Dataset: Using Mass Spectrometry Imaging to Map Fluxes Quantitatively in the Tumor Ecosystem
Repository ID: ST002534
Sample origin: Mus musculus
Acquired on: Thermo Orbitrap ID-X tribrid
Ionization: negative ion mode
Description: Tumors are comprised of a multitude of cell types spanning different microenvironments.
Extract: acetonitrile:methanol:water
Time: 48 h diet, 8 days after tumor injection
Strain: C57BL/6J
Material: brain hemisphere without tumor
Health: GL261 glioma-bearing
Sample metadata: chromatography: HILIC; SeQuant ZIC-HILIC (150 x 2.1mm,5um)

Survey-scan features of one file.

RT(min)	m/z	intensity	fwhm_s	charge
7.18	78.965	1.9e3	11	-
7.18	158.924	1.8e3	10	-
7.18	198.893	1.8e3	21	-
7.18	510.863	1.8e3	11	-
7.18	96.974	1.6e3	11	-
7.18	97.974	1.5e3	11	-
7.18	370.910	1.4e3	10	-
7.21	524.003	1.4e4	11	-
7.21	390.899	1.0e4	13	-
7.21	196.892	8.8e3	11	-
7.21	346.056	6.1e3	10	-
7.21	173.496	5.8e3	32	-
7.21	414.844	4.4e3	15	-
7.21	621.980	3.7e3	8	-
7.21	96.961	2.9e3	8	-
7.21	555.868	2.9e3	15	-
7.21	672.943	2.8e3	10	-
7.21	335.967	2.4e3	10	-
7.21	665.022	2.3e3	8	-
7.21	653.846	2.0e3	13	-
7.21	488.875	1.8e3	10	-
7.21	651.883	1.7e3	13	-
7.21	290.969	1.4e3	8	-
7.24	115.003	1.6e4	10	-
7.24	523.995	6.1e3	13	-
7.24	135.018	4.6e3	6	-
7.24	322.043	4.4e3	11	-
7.24	78.963	2.2e3	10	-
7.24	78.966	1.9e3	11	-
7.28	229.012	1.2e4	13	-
7.28	322.046	6.8e3	9	-
7.28	96.977	4.7e3	11	-
7.28	326.990	4.5e3	11	-
7.28	412.884	4.4e3	19	-
7.28	314.906	3.5e3	27	-
7.28	272.948	1.3e3	9	-
7.28	377.920	1.3e3	19	-
7.31	163.025	2.1e4	8	-
7.31	333.058	7.5e3	8	-
7.31	87.009	7.4e3	8	-
7.31	333.060	7.3e3	11	-
7.31	96.972	5.9e3	13	-
7.31	78.961	5.5e3	8	-
7.31	133.020	5.0e3	9	-
7.31	135.029	4.0e3	19	-
7.31	133.022	3.5e3	9	-
7.31	78.962	3.4e3	11	-
7.31	133.007	2.1e3	11	-
7.31	455.921	1.4e3	8	-
7.34	236.903	2.4e4	13	-
7.34	71.014	1.2e4	9	-
7.34	275.022	1.1e4	9	-
7.34	179.052	8.1e3	6	-
7.34	230.992	6.0e3	13	-
7.34	94.979	5.8e3	17	-
7.34	72.993	3.2e3	7	-
7.34	274.026	2.6e3	7	-
7.34	296.871	2.1e3	21	-
7.34	534.808	1.9e3	19	-
7.34	97.029	1.7e3	7	-
7.37	161.046	2.2e4	9	-
7.37	194.906	2.2e4	7	-
7.37	320.068	1.3e4	7	-
7.37	112.986	1.2e4	11	-
7.37	314.881	8.3e3	19	-
7.37	166.054	7.8e3	17	-
7.37	133.010	7.6e3	11	-
7.37	75.009	6.8e3	9	-
7.37	132.030	6.6e3	11	-
7.37	225.062	6.5e3	9	-
7.37	201.038	5.9e3	11	-
7.37	316.955	5.7e3	9	-
7.37	96.960	5.6e3	44	-
7.37	367.107	5.3e3	7	-
7.37	125.024	5.2e3	15	-
7.37	300.979	5.0e3	9	-
7.37	274.873	4.2e3	13	-
7.37	124.007	3.9e3	15	-
7.37	198.918	3.8e3	21	-
7.37	117.019	3.5e3	58	-
7.37	223.046	3.3e3	13	-
7.37	560.137	3.2e3	15	-
7.37	99.009	3.2e3	13	-
7.37	336.888	2.9e3	15	-
7.37	74.991	2.8e3	42	-
7.37	396.990	2.8e3	11	-
7.37	175.947	2.7e3	15	-
7.37	297.956	2.6e3	13	-
7.37	98.025	2.6e3	19	-
7.37	141.019	2.5e3	15	-
7.37	283.031	2.5e3	11	-
7.37	129.019	2.5e3	23	-
7.37	80.975	2.4e3	50	-
7.37	133.025	2.3e3	9	-
7.37	80.965	2.3e3	19	-
7.37	78.967	2.2e3	23	-
7.37	308.993	2.1e3	7	-
7.37	357.949	2.0e3	13	-
7.37	133.005	1.9e3	11	-
7.37	454.840	1.8e3	19	-
7.37	296.869	1.6e3	13	-
7.37	133.052	1.6e3	11	-
7.37	93.010	1.5e3	30	-
7.37	132.976	1.5e3	9	-
7.37	256.911	1.3e3	21	-
7.40	234.914	2.5e4	19	-
7.40	156.946	2.1e4	19	-
7.40	299.015	1.2e4	11	-
7.40	359.120	1.2e4	7	-
7.40	278.982	1.0e4	9	-
7.40	216.929	9.2e3	21	-
7.40	236.988	6.4e3	11	-
7.40	239.077	6.3e3	11	-
7.40	156.936	5.5e3	11	-
7.40	314.966	5.1e3	11	-
7.40	435.119	4.2e3	7	-
7.40	261.039	4.1e3	9	-
7.40	100.986	3.4e3	11	-
7.40	395.065	3.3e3	7	-
7.40	93.019	3.1e3	13	-
7.40	285.019	2.9e3	13	-
7.40	320.076	2.6e3	9	-
7.40	235.913	2.3e3	17	-
7.40	217.989	2.3e3	15	-
7.40	259.971	2.1e3	34	-
7.40	313.970	2.0e3	7	-
7.40	340.971	2.0e3	11	-
7.40	263.039	1.9e3	11	-
7.40	235.992	1.8e3	9	-
7.40	434.867	1.7e3	15	-
7.40	342.058	1.7e3	9	-
7.40	96.985	1.7e3	15	-
7.40	176.944	1.7e3	11	-
7.40	245.028	1.5e3	13	-
7.43	99.926	5.7e3	11	-
7.43	361.008	3.4e3	10	-
7.43	241.031	1.9e3	11	-
7.46	207.015	2.2e4	13	1
7.46	149.009	1.1e4	6	-
7.46	253.057	1.0e4	11	-
7.46	154.947	7.6e3	13	-
7.46	172.958	7.4e3	8	-
7.46	88.040	7.1e3	8	-
7.46	132.030	6.4e3	25	-
7.46	102.056	4.7e3	13	-
7.46	355.010	3.2e3	13	-
7.46	130.087	2.9e3	15	-
7.46	121.029	2.9e3	10	-
7.46	320.997	2.8e3	10	-
7.46	114.934	2.5e3	52	-
7.46	221.012	2.4e3	19	-
7.46	253.924	2.0e3	33	-
7.46	565.014	1.7e3	12	-
7.46	96.009	1.6e3	27	-
7.46	164.028	1.6e3	15	-
7.46	356.999	1.4e3	13	-
7.46	390.869	1.4e3	17	-
7.50	252.925	1.6e4	25	-
7.50	205.035	1.3e4	13	-
7.50	242.052	1.1e4	10	-
7.50	193.035	8.1e3	13	-
7.50	276.895	6.8e3	17	-
7.50	146.046	6.8e3	17	-
7.50	312.891	6.2e3	27	1
7.50	117.929	5.2e3	25	-
7.50	356.861	3.2e3	19	-
7.50	90.028	2.8e3	10	-
7.50	467.036	2.6e3	10	-
7.50	161.009	2.1e3	27	-
7.50	145.062	2.0e3	25	-
7.50	118.927	1.6e3	8	-
7.50	416.829	1.6e3	15	-
7.50	308.058	1.5e3	25	-
7.50	103.999	1.4e3	19	-
7.50	105.044	1.4e3	21	-
7.50	79.957	1.4e3	23	-
7.50	111.009	1.4e3	29	-
7.50	396.854	1.3e3	21	-
7.50	137.035	1.3e3	25	-
7.53	103.039	2.5e4	8	-
7.53	93.001	2.5e4	17	-
7.53	134.047	9.4e3	10	-
7.53	105.936	6.1e3	19	-
7.53	330.902	4.5e3	27	-
7.53	77.970	4.1e3	27	-
7.53	147.030	3.8e3	27	-
7.53	170.997	2.5e3	15	-
7.53	238.911	2.3e3	16	-
7.53	119.035	2.0e3	12	-
7.53	336.872	2.0e3	14	-
7.53	159.965	1.9e3	31	-
7.53	104.035	1.7e3	19	-
7.53	298.877	1.7e3	12	-
7.53	80.917	1.6e3	45	-
7.53	260.125	1.4e3	12	-
7.56	289.033	1.0e4	12	-
7.56	157.123	5.7e3	29	-
7.56	93.019	5.0e3	10	-
7.56	168.991	4.6e3	12	-
7.56	118.951	4.3e3	12	-
7.56	196.938	3.5e3	13	-
7.56	87.003	2.9e3	19	-
7.56	111.020	2.4e3	23	-
7.56	154.945	2.1e3	8	-
7.56	535.038	2.0e3	12	-
7.56	90.010	1.4e3	56	-
7.56	316.888	1.3e3	10	-
7.56	294.881	1.3e3	21	-
7.59	241.012	1.4e4	10	-
7.59	96.969	1.4e4	14	-
7.59	319.044	8.7e3	12	-
7.59	231.135	7.1e3	10	-
7.59	154.062	4.2e3	17	-
7.59	180.952	3.9e3	41	-
7.59	136.962	3.6e3	29	-
7.59	125.900	3.0e3	17	-
7.59	314.890	2.3e3	31	-
7.59	122.967	2.2e3	17	-
7.59	274.906	2.1e3	14	-
7.59	116.959	1.9e3	21	-
7.59	260.893	1.8e3	14	-
7.59	114.020	1.7e3	52	-
7.59	221.060	1.6e3	12	-
7.59	136.040	1.5e3	33	-
7.59	143.035	1.5e3	25	-
7.63	193.035	1.2e4	10	1
7.63	221.030	1.0e4	12	-
7.63	266.088	4.6e3	12	-
7.63	685.007	3.5e3	12	-
7.63	90.971	3.4e3	19	-
7.63	149.045	3.2e3	10	-
7.63	148.040	2.9e3	21	-
7.63	93.009	2.3e3	17	-
7.63	142.051	2.1e3	25	-
7.63	87.045	1.6e3	38	-
7.63	97.041	1.5e3	29	-
7.63	609.012	1.5e3	10	-
7.63	105.019	1.3e3	21	-
7.63	154.087	1.3e3	94	-
7.63	100.040	1.2e3	47	-
7.66	99.926	1.6e4	33	-
7.66	166.054	1.5e4	17	-
7.66	587.030	8.6e3	12	1
7.66	92.022	8.2e3	14	-
7.66	195.906	7.4e3	47	-
7.66	282.020	5.9e3	12	-
7.66	105.936	5.8e3	14	-
7.66	74.025	2.8e3	27	-
7.66	192.911	2.7e3	43	-
7.66	130.051	2.2e3	33	-
7.66	131.035	2.1e3	18	-
7.66	175.044	2.0e3	16	-
7.66	214.049	1.4e3	17	-
7.66	93.973	1.4e3	50	-
7.69	179.020	1.1e4	14	-
7.69	100.986	7.6e3	17	-
7.69	93.019	4.2e3	8	-
7.69	121.041	3.5e3	54	-
7.69	481.050	1.4e3	10	-
7.72	156.946	2.1e4	17	-
7.72	362.040	1.3e4	14	-
7.72	180.522	1.3e4	6	2
7.72	191.020	6.8e3	50	-
7.72	98.025	5.3e3	29	-
7.72	362.037	4.4e3	12	-
7.72	99.020	3.8e3	31	-
7.72	282.085	3.6e3	10	-
7.72	88.988	3.6e3	23	-
7.72	259.013	3.2e3	10	-
7.72	78.967	3.1e3	31	-
7.72	519.994	3.1e3	14	-
7.72	102.020	2.3e3	31	-
7.72	348.912	2.1e3	19	-
7.72	170.997	2.1e3	29	-
7.72	289.116	1.8e3	8	-
7.72	267.072	1.8e3	33	-
7.72	115.076	1.5e3	44	-
7.72	558.004	1.5e3	10	-
7.72	303.233	1.4e3	39	-
7.76	460.028	1.6e4	12	1
7.76	725.110	1.2e4	10	-
7.76	440.028	1.1e4	12	1
7.76	88.040	9.3e3	45	-
7.76	482.010	9.3e3	12	-
7.76	406.015	9.0e3	12	-
7.76	87.009	7.1e3	16	-
7.76	306.077	5.8e3	46	-
7.76	272.883	5.6e3	45	-
7.76	130.087	3.9e3	35	-
7.76	747.091	3.8e3	8	-
7.76	538.015	3.1e3	12	-
7.76	400.007	2.9e3	12	-
7.76	503.992	2.6e3	12	-
7.76	140.917	2.2e3	31	-
7.76	227.202	2.0e3	31	-
7.76	101.061	1.9e3	39	-
7.76	427.996	1.8e3	10	-
7.76	175.036	1.8e3	10	-
7.76	90.513	1.6e3	10	-
7.76	84.009	1.6e3	58	-
7.76	91.030	1.6e3	16	-
7.76	579.986	1.6e3	14	-
7.76	421.989	1.4e3	8	-
7.76	559.997	1.2e3	10	-
7.79	89.024	1.4e4	10	-
7.79	196.939	5.0e3	14	-
7.79	118.918	4.4e3	29	-
7.79	425.081	4.3e3	12	-
7.79	313.931	3.4e3	25	-
7.79	162.982	2.7e3	54	-
7.79	135.045	2.2e3	35	-
7.79	462.010	2.1e3	12	-
7.79	142.051	2.0e3	12	-
7.79	171.103	2.0e3	31	-
7.79	237.950	1.8e3	37	-
7.79	235.950	1.8e3	33	-
7.79	254.016	1.6e3	39	-
7.79	239.140	1.5e3	33	-
7.82	83.025	7.3e3	27	-
7.82	166.957	6.4e3	23	-
7.82	118.997	5.8e3	8	-
7.82	173.009	5.1e3	16	-
7.82	536.070	4.0e3	12	-
7.82	87.003	3.3e3	29	-
7.82	116.035	2.9e3	43	-
7.82	115.040	2.2e3	41	-
7.82	169.098	1.8e3	43	-
7.82	297.243	1.3e3	41	-
7.85	232.925	7.5e3	25	-
7.85	75.009	6.9e3	14	-
7.85	194.940	5.2e3	12	-
7.85	85.030	5.1e3	37	-
7.85	94.983	4.8e3	14	-
7.85	196.929	4.4e3	39	-
7.85	236.953	2.9e3	37	-
7.85	107.934	2.9e3	31	-
7.85	256.896	2.7e3	35	-
7.85	198.954	2.2e3	14	-
7.85	294.916	2.0e3	31	-
7.85	88.004	1.9e3	19	-
7.85	82.030	1.9e3	58	-
7.85	218.911	1.7e3	14	-
7.85	316.897	1.5e3	35	-
7.89	95.980	1.8e4	37	-
7.89	402.995	7.1e3	12	-
7.89	117.929	5.4e3	25	-
7.89	173.496	5.2e3	19	-
7.89	158.944	4.3e3	39	-
7.89	155.947	4.2e3	23	-
7.89	77.970	3.8e3	14	-
7.89	103.043	3.0e3	19	-
7.89	74.025	2.8e3	19	-
7.89	224.916	2.7e3	37	-
7.89	124.040	2.4e3	79	-
7.89	292.891	1.7e3	18	-
7.89	127.897	1.4e3	68	-
7.89	125.036	1.3e3	47	-
7.92	156.946	2.3e4	12	-
7.92	112.052	2.1e4	60	-
7.92	281.004	1.2e4	15	-
7.92	100.986	1.1e4	33	-
7.92	293.176	1.0e4	47	1
7.92	75.962	8.5e3	37	-
7.92	83.025	7.5e3	17	-
7.92	173.009	6.6e3	8	-
7.92	134.047	6.3e3	8	-
7.92	356.999	4.0e3	12	-
7.92	156.944	3.9e3	35	-
7.92	378.981	3.3e3	12	-
7.92	302.987	3.2e3	10	-
7.92	265.020	2.5e3	10	-
7.92	146.966	2.1e3	17	-
7.92	199.170	1.9e3	43	-
7.92	416.966	1.8e3	15	-
7.92	134.973	1.6e3	23	-
7.92	99.009	1.5e3	19	-
7.92	318.094	1.4e3	8	-
7.95	126.905	2.0e4	52	-
7.95	96.977	1.3e4	52	-
7.95	123.902	8.5e3	31	-
7.95	241.060	8.2e3	14	-
7.95	337.000	7.7e3	17	-
7.95	92.022	7.6e3	35	-
7.95	105.936	6.9e3	14	-
7.95	87.009	6.4e3	10	-
7.95	297.070	6.3e3	10	-
7.95	154.062	6.1e3	18	-
7.95	98.025	5.6e3	25	-
7.95	85.029	5.5e3	14	-
7.95	188.939	4.9e3	17	-
7.95	99.020	4.7e3	17	-
7.95	279.036	3.9e3	10	-
7.95	121.029	3.8e3	45	-
7.95	187.025	3.4e3	10	-
7.95	116.072	3.0e3	47	-
7.95	107.934	3.0e3	21	-
7.95	234.932	2.9e3	21	-
7.95	414.977	2.6e3	14	-
7.95	176.929	2.5e3	19	-
7.95	253.217	2.4e3	48	-
